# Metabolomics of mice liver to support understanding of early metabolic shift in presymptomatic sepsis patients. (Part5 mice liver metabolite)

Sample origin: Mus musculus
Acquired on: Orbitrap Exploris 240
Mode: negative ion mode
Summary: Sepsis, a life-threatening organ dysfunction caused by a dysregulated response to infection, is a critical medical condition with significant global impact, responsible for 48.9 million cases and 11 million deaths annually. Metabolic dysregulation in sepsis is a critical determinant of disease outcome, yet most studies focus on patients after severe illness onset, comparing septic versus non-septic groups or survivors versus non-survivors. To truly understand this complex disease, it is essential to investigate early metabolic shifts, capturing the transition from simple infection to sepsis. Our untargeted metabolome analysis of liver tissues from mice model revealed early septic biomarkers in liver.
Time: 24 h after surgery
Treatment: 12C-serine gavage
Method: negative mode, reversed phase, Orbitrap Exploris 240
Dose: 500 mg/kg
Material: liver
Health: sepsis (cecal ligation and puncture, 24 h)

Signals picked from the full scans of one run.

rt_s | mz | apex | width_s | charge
514 | 365.140 | 1.3e5 | 8 | -
514 | 433.128 | 6.0e4 | 7 | -
514 | 536.805 | 5.2e4 | 58 | -
514 | 155.897 | 5.1e4 | 64 | -
514 | 324.881 | 4.8e4 | 64 | -
514 | 672.780 | 4.1e4 | 42 | -
514 | 216.870 | 3.8e4 | 9 | -
515 | 180.906 | 8.3e4 | 14 | -
515 | 102.933 | 6.9e4 | 3 | -
515 | 443.083 | 6.5e4 | 6 | -
515 | 375.843 | 6.0e4 | 57 | -
515 | 511.827 | 5.7e4 | 34 | -
515 | 210.867 | 5.4e4 | 52 | -
515 | 511.071 | 5.3e4 | 5 | -
515 | 190.888 | 5.0e4 | 58 | -
515 | 294.880 | 4.2e4 | 46 | -
515 | 573.789 | 4.0e4 | 29 | -
516 | 207.837 | 2.7e5 | 44 | -
516 | 123.902 | 1.9e5 | 55 | -
516 | 226.892 | 1.6e5 | 51 | -
516 | 133.907 | 1.4e5 | 57 | -
516 | 122.894 | 1.0e5 | 42 | -
516 | 242.887 | 8.0e4 | 38 | -
516 | 228.908 | 5.1e4 | 45 | -
516 | 318.798 | 4.9e4 | 59 | -
516 | 669.749 | 3.9e4 | 26 | -
516 | 205.840 | 2.9e5 | 45 | -
516 | 203.886 | 2.5e5 | 45 | -
516 | 142.914 | 2.2e5 | 16 | -
516 | 119.908 | 2.0e5 | 24 | -
516 | 456.861 | 1.5e5 | 66 | -
516 | 159.897 | 1.3e5 | 51 | -
516 | 91.912 | 1.2e5 | 49 | -
516 | 134.895 | 9.9e4 | 3 | -
516 | 209.834 | 9.1e4 | 43 | -
516 | 163.897 | 9.0e4 | 19 | -
516 | 371.901 | 8.8e4 | 67 | -
516 | 123.878 | 7.7e4 | 54 | -
516 | 209.923 | 7.2e4 | 13 | -
516 | 458.001 | 6.6e4 | 3 | -
516 | 193.857 | 6.6e4 | 31 | -
516 | 183.856 | 6.2e4 | 19 | -
516 | 241.914 | 5.3e4 | 11 | -
516 | 171.947 | 5.2e4 | 3 | -
516 | 175.962 | 4.2e4 | 29 | -
516 | 141.913 | 4.1e4 | 54 | -
517 | 303.913 | 1.2e5 | 55 | -
517 | 219.951 | 8.8e4 | 22 | -
517 | 233.155 | 5.7e4 | 3 | -
517 | 447.972 | 5.4e4 | 3 | -
517 | 483.792 | 4.4e4 | 15 | -
517 | 305.860 | 4.3e4 | 65 | -
517 | 297.925 | 4.0e4 | 64 | -
518 | 307.856 | 2.8e5 | 63 | -
518 | 312.851 | 8.3e4 | 52 | -
518 | 484.789 | 7.9e4 | 63 | -
518 | 601.762 | 7.2e4 | 14 | -
518 | 724.702 | 5.5e4 | 26 | -
518 | 534.781 | 5.4e4 | 61 | -
518 | 197.902 | 4.9e4 | 35 | -
518 | 342.854 | 4.1e4 | 13 | -
518 | 158.939 | 3.9e4 | 14 | -
518 | 114.918 | 9.5e4 | 43 | -
518 | 239.903 | 9.2e4 | 61 | -
518 | 297.827 | 7.8e4 | 31 | -
518 | 213.873 | 7.5e4 | 49 | -
518 | 204.018 | 5.3e4 | 16 | -
519 | 252.916 | 1.4e5 | 56 | -
519 | 443.831 | 1.2e5 | 67 | -
519 | 521.774 | 1.2e5 | 62 | -
519 | 240.872 | 1.1e5 | 49 | -
519 | 656.715 | 1.0e5 | 16 | -
519 | 271.929 | 7.8e4 | 36 | -
519 | 453.786 | 5.8e4 | 43 | -
519 | 496.790 | 4.8e4 | 22 | -
519 | 410.812 | 4.6e4 | 24 | -
519 | 212.921 | 4.4e4 | 14 | -
519 | 358.841 | 4.4e4 | 25 | -
519 | 747.692 | 4.2e4 | 37 | -
519 | 106.944 | 4.1e4 | 41 | -
520 | 158.908 | 2.0e5 | 54 | -
520 | 102.934 | 7.4e4 | 5 | -
520 | 592.836 | 7.1e4 | 73 | -
520 | 622.707 | 6.3e4 | 66 | -
520 | 146.931 | 6.0e4 | 45 | -
520 | 175.910 | 5.6e4 | 24 | -
520 | 556.720 | 4.3e4 | 65 | -
520 | 624.707 | 3.9e4 | 52 | -
520 | 248.904 | 2.7e5 | 56 | -
520 | 508.874 | 4.7e4 | 62 | -
521 | 178.978 | 1.6e5 | 57 | -
521 | 219.845 | 6.2e4 | 44 | -
521 | 172.909 | 5.0e4 | 57 | -
522 | 313.239 | 2.2e5 | 3 | -
522 | 458.161 | 9.7e4 | 3 | -
522 | 792.690 | 9.5e4 | 59 | 1
522 | 448.132 | 7.4e4 | 3 | -
522 | 161.894 | 5.5e4 | 38 | -
522 | 404.846 | 1.5e5 | 76 | -
522 | 294.954 | 4.6e4 | 75 | -
522 | 446.161 | 4.4e4 | 61 | -
522 | 480.811 | 4.2e4 | 14 | -
523 | 197.890 | 1.5e5 | 42 | -
523 | 688.752 | 6.7e4 | 68 | -
523 | 505.801 | 4.0e4 | 39 | -
524 | 190.933 | 5.7e4 | 53 | -
524 | 136.902 | 5.5e4 | 26 | -
524 | 582.881 | 4.2e4 | 64 | -
524 | 242.944 | 1.7e5 | 70 | -
524 | 219.863 | 1.4e5 | 55 | -
524 | 602.792 | 9.8e4 | 55 | -
524 | 162.893 | 5.4e4 | 20 | -
525 | 169.925 | 2.0e5 | 57 | -
525 | 207.976 | 8.2e4 | 30 | -
525 | 102.933 | 8.0e4 | 6 | -
525 | 88.933 | 4.6e4 | 51 | -
526 | 101.941 | 2.8e5 | 58 | -
526 | 115.921 | 1.4e5 | 3 | -
526 | 99.926 | 1.1e5 | 5 | -
526 | 83.931 | 5.6e4 | 5 | -
526 | 498.785 | 4.6e4 | 7 | -
527 | 569.206 | 1.7e5 | 6 | 1
527 | 390.906 | 1.4e5 | 7 | -
527 | 367.906 | 8.0e4 | 58 | -
527 | 388.155 | 7.4e4 | 3 | -
528 | 538.166 | 2.8e5 | 5 | -
528 | 255.929 | 1.7e5 | 7 | -
528 | 392.906 | 9.8e4 | 8 | -
528 | 157.931 | 9.6e4 | 9 | -
528 | 542.247 | 8.2e4 | 5 | -
528 | 726.150 | 7.7e4 | 4 | -
528 | 349.903 | 4.7e4 | 143 | -
528 | 294.869 | 4.4e4 | 101 | -
528 | 537.176 | 2.8e5 | 4 | -
528 | 913.586 | 2.2e5 | 3 | 1
528 | 609.251 | 2.2e5 | 4 | -
528 | 403.953 | 1.6e5 | 7 | 1
528 | 118.993 | 1.2e5 | 37 | -
528 | 565.239 | 1.2e5 | 5 | -
528 | 687.192 | 1.2e5 | 3 | -
528 | 715.200 | 1.1e5 | 5 | 1
528 | 300.920 | 1.0e5 | 7 | -
528 | 509.235 | 8.7e4 | 3 | -
528 | 611.155 | 8.7e4 | 4 | -
528 | 647.132 | 8.6e4 | 5 | -
528 | 102.934 | 8.3e4 | 6 | -
528 | 551.197 | 8.1e4 | 3 | -
528 | 566.241 | 7.9e4 | 3 | -
528 | 203.074 | 7.1e4 | 6 | -
528 | 615.194 | 7.1e4 | 4 | -
528 | 669.162 | 6.7e4 | 3 | -
528 | 293.178 | 6.4e4 | 5 | -
528 | 649.131 | 5.0e4 | 4 | -
528 | 187.097 | 4.8e4 | 6 | -
529 | 559.236 | 2.8e5 | 4 | 1
529 | 410.299 | 2.7e5 | 3 | -
529 | 541.263 | 2.6e5 | 4 | 1
529 | 456.304 | 2.4e5 | 4 | -
529 | 496.284 | 2.1e5 | 3 | -
529 | 624.215 | 1.9e5 | 5 | -
529 | 560.183 | 1.9e5 | 4 | -
529 | 539.173 | 1.7e5 | 4 | -
529 | 501.202 | 1.7e5 | 4 | -
529 | 265.148 | 1.6e5 | 5 | -
529 | 110.976 | 1.4e5 | 5 | -
529 | 203.087 | 1.4e5 | 5 | -
529 | 188.941 | 1.3e5 | 10 | -
529 | 703.165 | 1.3e5 | 5 | 1
529 | 598.239 | 1.2e5 | 3 | -
529 | 620.222 | 1.2e5 | 4 | 1
529 | 737.497 | 1.1e5 | 3 | -
529 | 793.135 | 1.1e5 | 5 | -
529 | 677.238 | 1.1e5 | 5 | -
529 | 569.306 | 1.1e5 | 3 | -
529 | 376.891 | 1.1e5 | 10 | -
529 | 557.197 | 1.0e5 | 4 | -
529 | 935.512 | 9.9e4 | 3 | -
529 | 555.196 | 9.9e4 | 3 | -
529 | 709.466 | 9.7e4 | 3 | -
529 | 562.181 | 8.7e4 | 3 | -
529 | 217.952 | 8.4e4 | 7 | -
529 | 495.267 | 8.0e4 | 3 | -
529 | 554.196 | 8.0e4 | 4 | -
529 | 248.922 | 7.3e4 | 7 | -
529 | 131.944 | 6.7e4 | 5 | -
529 | 574.224 | 6.6e4 | 4 | -
529 | 755.181 | 6.6e4 | 4 | -
529 | 683.256 | 6.0e4 | 5 | -
529 | 159.887 | 5.8e4 | 13 | -
529 | 572.147 | 5.8e4 | 4 | -
529 | 501.317 | 5.7e4 | 3 | -
529 | 145.926 | 5.7e4 | 8 | -
529 | 553.876 | 5.6e4 | 5 | -
529 | 114.329 | 5.5e4 | 3 | -
529 | 633.225 | 5.5e4 | 4 | -
529 | 189.940 | 5.5e4 | 9 | -
529 | 574.145 | 5.3e4 | 4 | -
529 | 186.934 | 4.4e4 | 62 | -
529 | 340.203 | 4.3e4 | 5 | -
529 | 313.175 | 4.1e4 | 3 | -
530 | 615.268 | 2.2e5 | 5 | 1
530 | 725.148 | 1.8e5 | 5 | 3
530 | 527.275 | 1.6e5 | 5 | 1
530 | 559.176 | 1.5e5 | 5 | -
530 | 113.989 | 1.3e5 | 6 | -
530 | 647.206 | 1.3e5 | 5 | -
530 | 761.197 | 1.2e5 | 5 | 1
530 | 469.264 | 1.2e5 | 4 | -
530 | 353.200 | 8.0e4 | 4 | -
530 | 442.166 | 5.9e4 | 5 | -
530 | 175.942 | 5.5e4 | 54 | -
530 | 727.149 | 5.4e4 | 4 | -
530 | 396.146 | 5.3e4 | 4 | -
530 | 84.991 | 5.2e4 | 28 | -
530 | 444.878 | 3.9e4 | 5 | -
530 | 548.195 | 2.8e5 | 5 | 1
530 | 721.487 | 2.8e5 | 3 | -
530 | 455.187 | 1.3e5 | 4 | -
530 | 393.250 | 1.1e5 | 3 | -
530 | 101.981 | 6.7e4 | 32 | -
530 | 544.204 | 6.6e4 | 5 | -
530 | 573.218 | 5.0e4 | 4 | -
531 | 446.162 | 1.4e5 | 3 | -
531 | 394.152 | 1.3e5 | 3 | -
531 | 445.149 | 1.2e5 | 3 | -
531 | 505.244 | 7.3e4 | 3 | -
531 | 297.925 | 4.3e4 | 23 | -
532 | 436.132 | 1.5e5 | 3 | -
532 | 377.161 | 1.1e5 | 3 | -
532 | 472.109 | 6.4e4 | 4 | -
532 | 390.872 | 3.9e4 | 9 | -
532 | 529.802 | 2.6e5 | 3 | -
532 | 515.823 | 9.1e4 | 9 | -
532 | 175.961 | 4.5e4 | 14 | -
533 | 102.933 | 6.5e4 | 4 | -
534 | 123.902 | 1.6e5 | 6 | -
534 | 573.789 | 3.9e4 | 3 | -
535 | 672.780 | 4.1e4 | 10 | -
535 | 102.934 | 7.6e4 | 6 | -
535 | 184.856 | 3.8e4 | 9 | -
536 | 544.997 | 1.8e5 | 3 | 1
536 | 223.901 | 1.0e5 | 9 | -
536 | 600.007 | 9.2e4 | 3 | -
536 | 180.906 | 7.1e4 | 12 | -
536 | 511.962 | 6.1e4 | 3 | -
536 | 106.944 | 5.0e4 | 12 | -
536 | 207.931 | 4.9e4 | 16 | -
536 | 221.842 | 4.3e4 | 21 | -
536 | 165.844 | 4.3e4 | 11 | -
536 | 171.879 | 4.0e4 | 12 | -
536 | 174.926 | 4.0e4 | 22 | -
537 | 530.024 | 1.2e5 | 3 | -
537 | 754.740 | 5.6e4 | 41 | -
537 | 447.144 | 1.2e5 | 6 | -
537 | 457.099 | 1.1e5 | 6 | -
537 | 396.146 | 1.0e5 | 7 | -
537 | 525.087 | 9.5e4 | 6 | -
537 | 593.074 | 8.3e4 | 5 | -
537 | 349.867 | 5.1e4 | 26 | -
537 | 283.856 | 4.8e4 | 18 | -
537 | 617.768 | 4.6e4 | 17 | -
538 | 661.062 | 7.1e4 | 6 | -
538 | 305.860 | 4.6e4 | 12 | -
538 | 149.004 | 4.2e4 | 14 | -
539 | 316.801 | 8.2e4 | 15 | -
539 | 219.951 | 1.0e5 | 20 | -
539 | 339.807 | 5.8e4 | 22 | -
539 | 318.798 | 5.4e4 | 92 | -
539 | 515.131 | 4.9e4 | 9 | -
539 | 172.894 | 4.4e4 | 14 | -
539 | 673.743 | 4.2e4 | 9 | -
540 | 262.858 | 3.9e4 | 5 | -
541 | 102.933 | 6.9e4 | 6 | -
541 | 237.873 | 4.9e4 | 21 | -
542 | 223.901 | 8.6e4 | 5 | -
542 | 624.707 | 4.4e4 | 47 | -
542 | 657.749 | 4.1e4 | 14 | -
542 | 496.790 | 3.9e4 | 20 | -
542 | 358.841 | 3.9e4 | 30 | -
543 | 164.836 | 5.6e4 | 16 | -
543 | 408.101 | 2.1e5 | 3 | -
543 | 418.130 | 1.4e5 | 3 | -
543 | 398.072 | 9.1e4 | 3 | -
543 | 438.178 | 6.3e4 | 3 | -
543 | 400.069 | 5.8e4 | 3 | -
543 | 421.078 | 5.7e4 | 3 | -
543 | 285.207 | 4.9e4 | 3 | -
543 | 250.884 | 4.8e4 | 252 | -
544 | 410.097 | 6.9e4 | 3 | -
544 | 421.188 | 6.6e4 | 3 | -
544 | 431.107 | 5.8e4 | 3 | -
544 | 489.175 | 5.4e4 | 3 | -
544 | 480.140 | 5.2e4 | 3 | -
544 | 492.167 | 4.4e4 | 5 | -
544 | 484.135 | 4.1e4 | 5 | -
545 | 459.138 | 2.2e5 | 5 | 1
545 | 482.138 | 1.2e5 | 5 | -
545 | 738.021 | 7.4e4 | 3 | -
545 | 455.188 | 6.2e4 | 9 | -
545 | 582.136 | 5.2e4 | 3 | -
545 | 402.867 | 4.4e4 | 93 | -
545 | 458.862 | 4.1e4 | 33 | -
545 | 495.115 | 2.4e5 | 4 | 1
545 | 514.148 | 1.4e5 | 5 | -
545 | 383.220 | 8.1e4 | 4 | -
545 | 476.104 | 5.9e4 | 3 | -
545 | 550.125 | 5.7e4 | 4 | -
545 | 417.208 | 5.0e4 | 5 | -
545 | 593.099 | 4.1e4 | 3 | -
545 | 434.137 | 4.1e4 | 4 | -
546 | 101.934 | 1.9e5 | 11 | -
546 | 508.086 | 5.2e4 | 3 | -
546 | 463.151 | 5.2e4 | 3 | -
546 | 127.942 | 5.0e4 | 9 | -
546 | 510.082 | 4.8e4 | 3 | -
547 | 134.895 | 7.5e4 | 3 | -
547 | 257.920 | 4.4e4 | 20 | -
547 | 131.944 | 3.8e4 | 6 | -
547 | 223.901 | 6.9e4 | 4 | -
548 | 462.878 | 9.9e4 | 18 | -
548 | 102.933 | 7.7e4 | 7 | -
548 | 263.866 | 3.9e4 | 28 | -
548 | 744.784 | 3.8e4 | 22 | -
549 | 443.332 | 2.0e5 | 4 | 1
549 | 542.249 | 1.0e5 | 4 | -
549 | 604.792 | 4.7e4 | 43 | -
549 | 522.193 | 4.3e4 | 4 | -
549 | 532.220 | 1.0e5 | 3 | -
549 | 293.179 | 5.5e4 | 15 | -
550 | 223.901 | 8.9e4 | 3 | -
550 | 635.144 | 6.1e4 | 3 | -
550 | 219.845 | 5.1e4 | 29 | -
550 | 262.858 | 4.3e4 | 4 | -
550 | 309.857 | 4.0e4 | 8 | -
550 | 690.750 | 3.9e4 | 7 | -
551 | 489.214 | 1.8e5 | 4 | -
551 | 557.202 | 1.3e5 | 4 | -
551 | 506.204 | 1.2e5 | 4 | -
551 | 121.904 | 8.3e4 | 13 | -
551 | 147.947 | 5.5e4 | 17 | -
551 | 183.856 | 5.5e4 | 27 | -
551 | 171.879 | 3.9e4 | 10 | -
551 | 474.192 | 3.8e4 | 27 | -
551 | 567.157 | 6.5e4 | 3 | -
551 | 172.894 | 6.4e4 | 7 | -
551 | 238.858 | 5.8e4 | 51 | -
551 | 478.777 | 5.4e4 | 106 | -
551 | 672.780 | 4.6e4 | 14 | -
551 | 87.925 | 4.4e4 | 31 | -
551 | 756.740 | 3.8e4 | 15 | -
552 | 149.887 | 2.3e5 | 10 | -
552 | 151.884 | 9.6e4 | 20 | -
552 | 294.880 | 4.3e4 | 51 | -
553 | 223.901 | 7.6e4 | 7 | -
553 | 271.228 | 5.3e4 | 5 | -
553 | 582.881 | 4.0e4 | 35 | -
553 | 406.122 | 4.0e4 | 7 | -
553 | 204.897 | 4.0e4 | 25 | -
555 | 529.803 | 2.4e5 | 5 | -
555 | 515.823 | 9.2e4 | 3 | -
555 | 500.784 | 6.8e4 | 7 | -
555 | 175.962 | 4.8e4 | 27 | -
555 | 447.092 | 5.7e4 | 3 | -
556 | 709.990 | 1.6e5 | 4 | 1
556 | 421.078 | 1.6e5 | 3 | -
556 | 373.204 | 1.4e5 | 3 | -
556 | 699.962 | 1.2e5 | 3 | -
556 | 418.130 | 1.1e5 | 3 | -
556 | 520.161 | 9.3e4 | 4 | -
556 | 510.133 | 9.3e4 | 5 | -
556 | 480.103 | 8.3e4 | 4 | -
556 | 431.107 | 6.7e4 | 3 | -
556 | 564.060 | 6.4e4 | 3 | -
556 | 470.075 | 5.6e4 | 3 | -
556 | 556.817 | 4.3e4 | 19 | -
556 | 573.788 | 4.3e4 | 27 | -
557 | 412.192 | 1.1e5 | 5 | -
557 | 241.914 | 6.5e4 | 4 | -
557 | 171.947 | 5.7e4 | 18 | -
557 | 385.163 | 4.6e4 | 5 | -
557 | 490.132 | 4.1e4 | 3 | -
557 | 130.984 | 3.8e4 | 20 | -
557 | 619.289 | 8.5e4 | 5 | -
557 | 102.934 | 8.2e4 | 10 | -
557 | 308.864 | 5.4e4 | 155 | -
558 | 250.145 | 8.2e4 | 3 | -
558 | 210.867 | 6.1e4 | 33 | -
559 | 371.292 | 6.1e4 | 3 | -
559 | 305.860 | 4.0e4 | 18 | -
560 | 219.951 | 9.2e4 | 15 | -
560 | 289.895 | 4.6e4 | 53 | -
560 | 127.942 | 4.7e4 | 4 | -
561 | 462.878 | 8.3e4 | 11 | -
562 | 598.854 | 4.9e4 | 167 | -
562 | 199.887 | 4.8e4 | 96 | -
562 | 152.978 | 4.5e4 | 30 | -
562 | 464.802 | 4.4e4 | 34 | -
562 | 305.870 | 4.2e4 | 31 | -
562 | 393.894 | 4.6e4 | 100 | -
562 | 257.919 | 3.9e4 | 5 | -
